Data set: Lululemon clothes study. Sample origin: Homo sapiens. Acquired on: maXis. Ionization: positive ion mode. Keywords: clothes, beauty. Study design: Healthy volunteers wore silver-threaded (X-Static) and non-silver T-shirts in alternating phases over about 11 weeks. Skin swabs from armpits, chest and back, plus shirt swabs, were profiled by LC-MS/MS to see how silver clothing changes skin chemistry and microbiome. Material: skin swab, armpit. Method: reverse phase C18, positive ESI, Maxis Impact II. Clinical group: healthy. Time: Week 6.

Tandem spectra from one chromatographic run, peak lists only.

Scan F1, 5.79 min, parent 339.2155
* mass = 137.0830 | h = 18
* mass = 177.0999 | h = 26
* mass = 269.2585 | h = 15
* mass = 294.3591 | h = 29
* mass = 310.8630 | h = 20
* mass = 321.0096 | h = 19
* mass = 337.1047 | h = 40
* mass = 337.2008 | h = 28
* mass = 337.2520 | h = 16
* mass = 339.2151 | h = 100

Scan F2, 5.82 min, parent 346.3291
* mass = 179.0478 | h = 27
* mass = 195.1818 | h = 22
* mass = 259.0761 | h = 23
* mass = 289.1682 | h = 33
* mass = 310.3046 | h = 42
* mass = 317.1429 | h = 28
* mass = 327.0951 | h = 26
* mass = 328.3386 | h = 21
* mass = 331.3207 | h = 35
* mass = 346.3285 | h = 100

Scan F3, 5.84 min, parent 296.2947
* mass = 183.7875 | h = 6
* mass = 276.9431 | h = 26
* mass = 279.9172 | h = 22
* mass = 296.2980 | h = 100

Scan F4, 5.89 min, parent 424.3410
* mass = 107.0889 | h = 15
* mass = 135.1198 | h = 13
* mass = 236.8725 | h = 9
* mass = 301.8996 | h = 11
* mass = 303.1700 | h = 20
* mass = 307.2640 | h = 11
* mass = 405.1563 | h = 36
* mass = 415.4616 | h = 11
* mass = 422.1372 | h = 10
* mass = 424.3410 | h = 100

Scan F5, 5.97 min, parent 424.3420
* mass = 85.0254 | h = 12
* mass = 117.0974 | h = 14
* mass = 121.1005 | h = 14
* mass = 229.0069 | h = 11
* mass = 233.8938 | h = 12
* mass = 259.1566 | h = 12
* mass = 269.1086 | h = 14
* mass = 322.3096 | h = 34
* mass = 405.1595 | h = 22
* mass = 424.3419 | h = 100

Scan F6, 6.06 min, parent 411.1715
* mass = 217.0555 | h = 27
* mass = 227.0046 | h = 24
* mass = 261.1790 | h = 26
* mass = 287.1847 | h = 54
* mass = 331.2120 | h = 33
* mass = 349.2282 | h = 29
* mass = 353.2674 | h = 41
* mass = 392.2727 | h = 23
* mass = 393.1679 | h = 40
* mass = 411.1747 | h = 100

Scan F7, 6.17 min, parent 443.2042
* mass = 143.0837 | h = 8
* mass = 208.0606 | h = 7
* mass = 231.0061 | h = 10
* mass = 295.0190 | h = 7
* mass = 363.2454 | h = 7
* mass = 364.2539 | h = 7
* mass = 365.1553 | h = 8
* mass = 432.0062 | h = 12
* mass = 441.1630 | h = 7
* mass = 443.2050 | h = 100

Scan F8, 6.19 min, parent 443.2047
* mass = 142.9385 | h = 9
* mass = 247.1108 | h = 9
* mass = 249.8860 | h = 9
* mass = 257.2524 | h = 11
* mass = 363.3077 | h = 12
* mass = 381.1774 | h = 9
* mass = 397.8491 | h = 10
* mass = 428.8374 | h = 9
* mass = 441.3071 | h = 9
* mass = 443.2061 | h = 100

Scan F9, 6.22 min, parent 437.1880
* mass = 225.1535 | h = 18
* mass = 238.9952 | h = 21
* mass = 259.1301 | h = 19
* mass = 261.1735 | h = 33
* mass = 298.0504 | h = 20
* mass = 342.2663 | h = 19
* mass = 357.2318 | h = 25
* mass = 375.2388 | h = 29
* mass = 419.1749 | h = 38
* mass = 437.1847 | h = 100

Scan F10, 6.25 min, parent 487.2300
* mass = 184.0710 | h = 12
* mass = 243.1758 | h = 8
* mass = 280.1604 | h = 8
* mass = 374.0336 | h = 12
* mass = 394.8753 | h = 8
* mass = 405.2916 | h = 10
* mass = 407.2836 | h = 8
* mass = 448.9074 | h = 8
* mass = 456.2451 | h = 8
* mass = 487.2332 | h = 100

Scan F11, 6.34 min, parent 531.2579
* mass = 133.0974 | h = 11
* mass = 265.0986 | h = 10
* mass = 334.8792 | h = 13
* mass = 407.3108 | h = 10
* mass = 411.3103 | h = 11
* mass = 451.3636 | h = 18
* mass = 529.2415 | h = 16
* mass = 529.2709 | h = 10
* mass = 529.3034 | h = 11
* mass = 531.2572 | h = 100

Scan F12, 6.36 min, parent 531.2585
* mass = 89.0605 | h = 25
* mass = 233.0781 | h = 33
* mass = 242.9025 | h = 33
* mass = 269.2520 | h = 28
* mass = 327.1653 | h = 27
* mass = 341.0332 | h = 25
* mass = 383.2874 | h = 32
* mass = 498.4750 | h = 31
* mass = 522.3232 | h = 32
* mass = 531.2556 | h = 100

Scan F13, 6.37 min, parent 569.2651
* mass = 95.0847 | h = 18
* mass = 302.8070 | h = 17
* mass = 331.2107 | h = 21
* mass = 352.0022 | h = 17
* mass = 363.2360 | h = 16
* mass = 445.2794 | h = 17
* mass = 489.3095 | h = 21
* mass = 546.3563 | h = 16
* mass = 549.6850 | h = 18
* mass = 569.2656 | h = 100

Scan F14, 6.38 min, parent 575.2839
* mass = 177.0470 | h = 8
* mass = 251.1909 | h = 8
* mass = 273.1647 | h = 9
* mass = 285.7952 | h = 9
* mass = 443.2083 | h = 8
* mass = 455.3293 | h = 18
* mass = 495.3898 | h = 8
* mass = 550.7362 | h = 9
* mass = 573.3892 | h = 11
* mass = 575.2839 | h = 100

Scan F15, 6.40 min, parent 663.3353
* mass = 195.0649 | h = 6
* mass = 352.1141 | h = 5
* mass = 543.3863 | h = 16
* mass = 544.3907 | h = 7
* mass = 576.2858 | h = 6
* mass = 605.2584 | h = 5
* mass = 643.0869 | h = 6
* mass = 648.7200 | h = 6
* mass = 661.4487 | h = 47
* mass = 663.3345 | h = 100

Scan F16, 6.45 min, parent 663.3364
* mass = 303.1467 | h = 9
* mass = 320.1646 | h = 11
* mass = 543.3917 | h = 17
* mass = 544.3865 | h = 9
* mass = 583.4451 | h = 12
* mass = 614.1494 | h = 8
* mass = 624.0745 | h = 12
* mass = 655.1884 | h = 9
* mass = 661.4470 | h = 23
* mass = 663.3362 | h = 100

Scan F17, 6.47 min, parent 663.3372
* mass = 339.1711 | h = 11
* mass = 339.2444 | h = 11
* mass = 454.3454 | h = 11
* mass = 455.3246 | h = 12
* mass = 525.2537 | h = 11
* mass = 543.3690 | h = 11
* mass = 584.4370 | h = 11
* mass = 661.3922 | h = 12
* mass = 661.4436 | h = 21
* mass = 663.3350 | h = 100

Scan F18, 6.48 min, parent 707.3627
* mass = 301.8477 | h = 10
* mass = 422.2681 | h = 10
* mass = 441.3275 | h = 10
* mass = 482.9774 | h = 11
* mass = 605.4300 | h = 14
* mass = 607.3671 | h = 10
* mass = 644.6029 | h = 11
* mass = 685.6293 | h = 11
* mass = 705.4291 | h = 10
* mass = 707.3622 | h = 100

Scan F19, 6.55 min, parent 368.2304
* mass = 189.0432 | h = 26
* mass = 203.0611 | h = 23
* mass = 209.0701 | h = 25
* mass = 232.1365 | h = 29
* mass = 249.1014 | h = 26
* mass = 268.2628 | h = 25
* mass = 289.0701 | h = 24
* mass = 290.1749 | h = 31
* mass = 325.1655 | h = 27
* mass = 368.2351 | h = 100

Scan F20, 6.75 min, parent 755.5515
* mass = 99.0804 | h = 65
* mass = 115.0794 | h = 29
* mass = 157.1219 | h = 100
* mass = 175.1319 | h = 31
* mass = 215.1623 | h = 56
* mass = 216.1672 | h = 24
* mass = 233.1719 | h = 24
* mass = 273.2059 | h = 26
* mass = 349.2609 | h = 22
* mass = 755.5515 | h = 33

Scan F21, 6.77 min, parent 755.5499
* mass = 99.0800 | h = 23
* mass = 115.0765 | h = 13
* mass = 117.0892 | h = 21
* mass = 157.1214 | h = 100
* mass = 175.1315 | h = 34
* mass = 215.1628 | h = 52
* mass = 216.1676 | h = 13
* mass = 273.2052 | h = 12
* mass = 291.2151 | h = 14
* mass = 755.5472 | h = 16

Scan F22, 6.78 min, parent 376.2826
* mass = 80.9473 | h = 9
* mass = 109.1013 | h = 12
* mass = 136.1193 | h = 10
* mass = 180.1125 | h = 10
* mass = 233.1743 | h = 20
* mass = 236.0609 | h = 13
* mass = 290.2426 | h = 13
* mass = 302.2503 | h = 12
* mass = 339.3434 | h = 10
* mass = 376.2855 | h = 100

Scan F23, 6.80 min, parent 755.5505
* mass = 99.0803 | h = 22
* mass = 115.0779 | h = 12
* mass = 117.0918 | h = 10
* mass = 157.1221 | h = 100
* mass = 158.1248 | h = 11
* mass = 175.1341 | h = 14
* mass = 215.1641 | h = 30
* mass = 233.1750 | h = 18
* mass = 273.2063 | h = 20
* mass = 755.5555 | h = 13

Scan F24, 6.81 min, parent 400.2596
* mass = 127.1480 | h = 20
* mass = 157.1185 | h = 17
* mass = 296.2875 | h = 16
* mass = 330.4076 | h = 15
* mass = 339.2434 | h = 19
* mass = 339.2702 | h = 22
* mass = 340.2677 | h = 21
* mass = 347.0983 | h = 17
* mass = 350.2704 | h = 15
* mass = 400.2599 | h = 100

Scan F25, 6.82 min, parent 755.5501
* mass = 99.0802 | h = 42
* mass = 115.0751 | h = 14
* mass = 157.1229 | h = 100
* mass = 158.1269 | h = 12
* mass = 175.1320 | h = 24
* mass = 215.1652 | h = 34
* mass = 233.1742 | h = 21
* mass = 273.2065 | h = 10
* mass = 407.3015 | h = 17
* mass = 755.5526 | h = 16

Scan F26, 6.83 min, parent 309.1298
* mass = 200.8366 | h = 18
* mass = 202.8738 | h = 14
* mass = 205.1807 | h = 11
* mass = 237.1207 | h = 18
* mass = 244.9801 | h = 4
* mass = 290.2799 | h = 11
* mass = 307.1331 | h = 16
* mass = 307.2448 | h = 15
* mass = 309.1279 | h = 100

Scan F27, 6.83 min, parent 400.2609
* mass = 82.0728 | h = 36
* mass = 242.1952 | h = 26
* mass = 290.1307 | h = 26
* mass = 291.2172 | h = 39
* mass = 311.2969 | h = 56
* mass = 339.2621 | h = 32
* mass = 344.9388 | h = 33
* mass = 397.7480 | h = 31
* mass = 398.2579 | h = 49
* mass = 400.2584 | h = 100

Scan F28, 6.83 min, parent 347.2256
* mass = 106.0281 | h = 19
* mass = 174.0859 | h = 20
* mass = 202.1199 | h = 21
* mass = 203.1111 | h = 30
* mass = 231.0920 | h = 32
* mass = 287.1179 | h = 21
* mass = 289.1302 | h = 33
* mass = 307.1443 | h = 26
* mass = 318.2093 | h = 20
* mass = 347.2271 | h = 100

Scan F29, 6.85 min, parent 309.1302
* mass = 109.0952 | h = 10
* mass = 185.1345 | h = 23
* mass = 207.1998 | h = 15
* mass = 221.1968 | h = 16
* mass = 249.0713 | h = 15
* mass = 275.0507 | h = 14
* mass = 275.1960 | h = 12
* mass = 304.1636 | h = 11
* mass = 309.1305 | h = 100

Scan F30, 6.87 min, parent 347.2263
* mass = 174.0909 | h = 16
* mass = 203.1102 | h = 55
* mass = 231.0900 | h = 35
* mass = 232.1317 | h = 50
* mass = 249.0979 | h = 22
* mass = 261.1552 | h = 14
* mass = 289.1322 | h = 21
* mass = 307.1384 | h = 25
* mass = 318.2025 | h = 21
* mass = 347.2256 | h = 100

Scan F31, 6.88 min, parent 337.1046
* mass = 99.0439 | h = 42
* mass = 151.0968 | h = 37
* mass = 153.0221 | h = 56
* mass = 171.0283 | h = 37
* mass = 182.0637 | h = 49
* mass = 217.0432 | h = 68
* mass = 223.2005 | h = 49
* mass = 235.0494 | h = 49
* mass = 312.1516 | h = 73
* mass = 337.1011 | h = 100

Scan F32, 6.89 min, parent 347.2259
* mass = 113.0746 | h = 10
* mass = 203.1100 | h = 14
* mass = 204.1182 | h = 11
* mass = 209.0661 | h = 11
* mass = 232.1380 | h = 12
* mass = 233.1389 | h = 10
* mass = 261.1639 | h = 12
* mass = 283.9968 | h = 9
* mass = 302.0312 | h = 14
* mass = 347.2247 | h = 100

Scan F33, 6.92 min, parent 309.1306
* mass = 136.0382 | h = 9
* mass = 177.0391 | h = 12
* mass = 193.1673 | h = 13
* mass = 208.2101 | h = 13
* mass = 209.1105 | h = 8
* mass = 249.1027 | h = 10
* mass = 269.2620 | h = 14
* mass = 284.9811 | h = 10
* mass = 293.1544 | h = 8
* mass = 309.1287 | h = 100

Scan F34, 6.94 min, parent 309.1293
* mass = 147.1138 | h = 19
* mass = 159.0394 | h = 11
* mass = 218.8692 | h = 16
* mass = 247.1516 | h = 14
* mass = 259.8720 | h = 10
* mass = 261.1384 | h = 21
* mass = 291.1904 | h = 9
* mass = 293.2057 | h = 16
* mass = 307.1546 | h = 10
* mass = 309.1303 | h = 100

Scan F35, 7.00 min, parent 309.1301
* mass = 156.0222 | h = 7
* mass = 159.0014 | h = 12
* mass = 203.8733 | h = 10
* mass = 213.1874 | h = 9
* mass = 264.8777 | h = 7
* mass = 267.2426 | h = 9
* mass = 268.3310 | h = 7
* mass = 271.1635 | h = 12
* mass = 304.1701 | h = 9
* mass = 309.1312 | h = 100

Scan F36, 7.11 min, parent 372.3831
* mass = 261.1478 | h = 12
* mass = 269.2618 | h = 13
* mass = 325.3666 | h = 13
* mass = 336.3618 | h = 15
* mass = 337.3581 | h = 15
* mass = 351.7519 | h = 16
* mass = 354.2701 | h = 13
* mass = 354.3665 | h = 32
* mass = 355.3785 | h = 14
* mass = 372.3828 | h = 100

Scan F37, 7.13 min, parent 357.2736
* mass = 99.0814 | h = 18
* mass = 111.1178 | h = 22
* mass = 115.0802 | h = 20
* mass = 115.1109 | h = 23
* mass = 117.0890 | h = 100
* mass = 173.1531 | h = 18
* mass = 175.1338 | h = 48
* mass = 176.1364 | h = 27
* mass = 233.1837 | h = 27
* mass = 355.2818 | h = 30

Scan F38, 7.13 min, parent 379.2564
* mass = 174.1597 | h = 9
* mass = 210.0817 | h = 10
* mass = 217.1485 | h = 8
* mass = 347.7182 | h = 11
* mass = 363.2128 | h = 9
* mass = 376.7175 | h = 9
* mass = 376.7527 | h = 15
* mass = 377.0549 | h = 9
* mass = 377.2476 | h = 17
* mass = 379.2550 | h = 100

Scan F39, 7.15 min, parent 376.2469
* mass = 191.0623 | h = 15
* mass = 203.0793 | h = 10
* mass = 203.1152 | h = 10
* mass = 231.0906 | h = 14
* mass = 232.1355 | h = 24
* mass = 261.1706 | h = 11
* mass = 287.1156 | h = 11
* mass = 307.1424 | h = 19
* mass = 347.1713 | h = 21
* mass = 376.2485 | h = 100

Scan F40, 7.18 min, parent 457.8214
* mass = 85.1043 | h = 48
* mass = 99.0815 | h = 52
* mass = 133.0583 | h = 43
* mass = 141.1583 | h = 51
* mass = 166.0900 | h = 45
* mass = 205.0468 | h = 42
* mass = 276.1581 | h = 42
* mass = 283.1818 | h = 48
* mass = 333.1794 | h = 46
* mass = 351.1942 | h = 100

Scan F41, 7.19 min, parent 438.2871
* mass = 89.0586 | h = 11
* mass = 177.1132 | h = 14
* mass = 219.1902 | h = 15
* mass = 307.1822 | h = 13
* mass = 319.2281 | h = 12
* mass = 364.3109 | h = 13
* mass = 377.1945 | h = 11
* mass = 380.9284 | h = 12
* mass = 416.2618 | h = 16
* mass = 438.2920 | h = 100

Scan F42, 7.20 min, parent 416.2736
* mass = 124.0460 | h = 13
* mass = 170.9918 | h = 10
* mass = 288.1431 | h = 11
* mass = 307.6850 | h = 10
* mass = 329.2048 | h = 15
* mass = 341.0958 | h = 12
* mass = 391.1878 | h = 11
* mass = 399.1091 | h = 11
* mass = 414.3238 | h = 27
* mass = 416.2739 | h = 100

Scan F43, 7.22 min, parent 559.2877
* mass = 117.0931 | h = 10
* mass = 167.0206 | h = 6
* mass = 231.0428 | h = 6
* mass = 231.1154 | h = 6
* mass = 313.2013 | h = 9
* mass = 411.3000 | h = 7
* mass = 439.3338 | h = 9
* mass = 479.3361 | h = 8
* mass = 501.3165 | h = 6
* mass = 559.2889 | h = 100

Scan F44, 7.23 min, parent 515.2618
* mass = 142.9386 | h = 7
* mass = 230.9822 | h = 6
* mass = 239.1516 | h = 6
* mass = 285.2739 | h = 6
* mass = 331.4046 | h = 6
* mass = 435.3773 | h = 8
* mass = 436.3629 | h = 12
* mass = 437.3920 | h = 8
* mass = 513.3627 | h = 9
* mass = 515.2639 | h = 100

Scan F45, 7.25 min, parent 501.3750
* mass = 221.1287 | h = 6
* mass = 265.1570 | h = 6
* mass = 287.1434 | h = 8
* mass = 311.1988 | h = 8
* mass = 326.2187 | h = 10
* mass = 331.2122 | h = 6
* mass = 429.3365 | h = 7
* mass = 435.2077 | h = 8
* mass = 475.7790 | h = 10
* mass = 501.3770 | h = 100

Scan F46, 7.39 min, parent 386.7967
* mass = 115.1120 | h = 28
* mass = 117.0909 | h = 96
* mass = 173.1535 | h = 30
* mass = 175.1330 | h = 45
* mass = 233.1759 | h = 29
* mass = 291.2185 | h = 24
* mass = 338.3768 | h = 47
* mass = 350.3748 | h = 24
* mass = 368.3879 | h = 100
* mass = 369.3953 | h = 51

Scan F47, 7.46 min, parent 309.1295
* mass = 220.8797 | h = 6
* mass = 224.8815 | h = 10
* mass = 254.8716 | h = 9
* mass = 255.1292 | h = 11
* mass = 258.8452 | h = 9
* mass = 269.2420 | h = 16
* mass = 273.2500 | h = 12
* mass = 293.2222 | h = 7
* mass = 309.1274 | h = 100

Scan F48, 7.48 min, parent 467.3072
* mass = 99.0809 | h = 21
* mass = 115.0758 | h = 18
* mass = 117.0897 | h = 50
* mass = 157.1248 | h = 31
* mass = 175.1326 | h = 32
* mass = 176.1415 | h = 16
* mass = 233.1725 | h = 22
* mass = 456.8155 | h = 15
* mass = 464.8182 | h = 12
* mass = 467.3070 | h = 100

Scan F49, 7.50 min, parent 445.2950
* mass = 89.0651 | h = 9
* mass = 113.1040 | h = 9
* mass = 133.0718 | h = 8
* mass = 195.0702 | h = 8
* mass = 248.0409 | h = 9
* mass = 249.0455 | h = 8
* mass = 299.2855 | h = 9
* mass = 434.2948 | h = 8
* mass = 437.0492 | h = 9
* mass = 445.2933 | h = 100

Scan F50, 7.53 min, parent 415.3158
* mass = 101.0953 | h = 16
* mass = 115.1121 | h = 100
* mass = 117.0914 | h = 96
* mass = 118.0945 | h = 16
* mass = 173.1535 | h = 20
* mass = 175.1320 | h = 71
* mass = 233.1747 | h = 29
* mass = 291.2204 | h = 17
* mass = 413.3215 | h = 18
* mass = 413.4264 | h = 12

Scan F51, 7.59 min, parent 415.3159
* mass = 101.0967 | h = 6
* mass = 115.1122 | h = 38
* mass = 117.0912 | h = 100
* mass = 118.0958 | h = 8
* mass = 173.1531 | h = 27
* mass = 174.1560 | h = 8
* mass = 175.1320 | h = 62
* mass = 176.1371 | h = 8
* mass = 233.1740 | h = 35
* mass = 291.2160 | h = 9

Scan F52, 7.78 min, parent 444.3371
* mass = 99.0806 | h = 8
* mass = 101.0957 | h = 6
* mass = 115.0764 | h = 9
* mass = 115.1116 | h = 36
* mass = 117.0915 | h = 100
* mass = 118.0959 | h = 8
* mass = 173.1535 | h = 31
* mass = 175.1330 | h = 53
* mass = 233.1747 | h = 27
* mass = 291.2169 | h = 12

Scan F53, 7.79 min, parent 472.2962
* mass = 115.1125 | h = 46
* mass = 173.1539 | h = 38
* mass = 191.0211 | h = 44
* mass = 209.0349 | h = 33
* mass = 249.0658 | h = 32
* mass = 307.1054 | h = 37
* mass = 365.1473 | h = 50
* mass = 423.1861 | h = 33
* mass = 470.7951 | h = 53
* mass = 472.2970 | h = 100

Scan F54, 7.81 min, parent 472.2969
* mass = 115.1117 | h = 21
* mass = 173.1568 | h = 22
* mass = 247.0443 | h = 16
* mass = 249.0552 | h = 19
* mass = 305.0939 | h = 16
* mass = 307.1006 | h = 19
* mass = 362.1549 | h = 16
* mass = 365.1531 | h = 15
* mass = 470.7952 | h = 22
* mass = 472.2955 | h = 100

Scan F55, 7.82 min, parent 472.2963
* mass = 117.0915 | h = 33
* mass = 137.9658 | h = 26
* mass = 173.1558 | h = 59
* mass = 182.0610 | h = 26
* mass = 247.0502 | h = 60
* mass = 304.1104 | h = 40
* mass = 307.1092 | h = 33
* mass = 309.1022 | h = 36
* mass = 327.2265 | h = 35
* mass = 472.2968 | h = 100

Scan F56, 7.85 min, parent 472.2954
* mass = 115.1146 | h = 40
* mass = 117.0922 | h = 40
* mass = 209.0292 | h = 40
* mass = 215.1230 | h = 40
* mass = 244.0588 | h = 40
* mass = 247.0399 | h = 78
* mass = 292.0883 | h = 46
* mass = 305.1476 | h = 40
* mass = 313.2823 | h = 44
* mass = 472.2996 | h = 100

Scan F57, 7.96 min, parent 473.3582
* mass = 101.0965 | h = 8
* mass = 115.0754 | h = 11
* mass = 115.1120 | h = 59
* mass = 117.0917 | h = 100
* mass = 173.1544 | h = 35
* mass = 175.1327 | h = 77
* mass = 176.1367 | h = 7
* mass = 233.1753 | h = 43
* mass = 291.2155 | h = 10
* mass = 349.2621 | h = 7

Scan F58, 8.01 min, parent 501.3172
* mass = 115.1126 | h = 35
* mass = 157.1262 | h = 10
* mass = 173.1532 | h = 24
* mass = 191.0239 | h = 11
* mass = 209.0305 | h = 12
* mass = 247.0505 | h = 19
* mass = 251.0547 | h = 12
* mass = 290.1567 | h = 9
* mass = 309.1000 | h = 13
* mass = 501.3161 | h = 100

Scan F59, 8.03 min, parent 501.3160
* mass = 115.1105 | h = 62
* mass = 117.0892 | h = 32
* mass = 173.1515 | h = 50
* mass = 233.1478 | h = 28
* mass = 249.0365 | h = 32
* mass = 251.0596 | h = 36
* mass = 309.0988 | h = 31
* mass = 347.1330 | h = 36
* mass = 423.1908 | h = 36
* mass = 501.3163 | h = 100

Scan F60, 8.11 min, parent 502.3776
* mass = 101.0952 | h = 19
* mass = 115.0754 | h = 15
* mass = 115.1124 | h = 49
* mass = 117.0914 | h = 100
* mass = 173.1524 | h = 37
* mass = 175.1326 | h = 65
* mass = 233.1739 | h = 49
* mass = 234.1763 | h = 10
* mass = 291.2144 | h = 18
* mass = 349.2600 | h = 10
